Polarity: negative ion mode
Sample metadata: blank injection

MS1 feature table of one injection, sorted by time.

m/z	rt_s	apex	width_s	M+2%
308.992	1412	2.5e5	28	-
247.019	1412	2.3e5	12	-
272.032	1414	2.4e6	18	-
384.058	1414	7.5e5	18	-
407.263	1414	2.9e5	103	-
183.012	1416	3.7e6	30	-
249.015	1416	2.7e5	48	-
375.048	1416	2.2e5	30	-
136.019	1416	1.7e5	47	-
137.939	1418	1.3e7	176	-
277.010	1418	6.8e6	20	-
143.106	1418	4.1e6	103	-
145.998	1418	2.5e6	46	-
206.009	1418	2.1e6	45	-
124.993	1418	5.0e5	36	-
137.509	1418	3.0e5	30	-
183.504	1418	2.3e5	15	-
343.032	1420	6.9e5	26	-
288.026	1420	6.2e5	34	-
332.016	1420	5.2e5	12	-
187.020	1420	2.6e5	17	-
200.172	1420	1.7e5	112	-
311.042	1422	3.3e5	34	-
143.509	1422	1.7e5	31	-
270.026	1422	1.7e5	134	-
138.942	1424	4.1e5	100	-
135.938	1424	2.0e5	53	-
139.937	1426	1.8e6	142	-
136.947	1426	1.1e6	122	-
172.141	1426	2.0e5	77	-
136.008	1426	1.8e5	17	-
213.149	1426	1.7e5	18	-
118.003	1428	1.3e7	24	-
101.059	1428	6.0e6	24	-
152.499	1428	4.4e5	14	-
187.512	1428	2.1e5	32	-
157.122	1430	7.4e6	124	-
248.531	1430	4.1e5	20	-
315.037	1430	2.2e5	39	-
166.053	1432	4.1e6	70	-
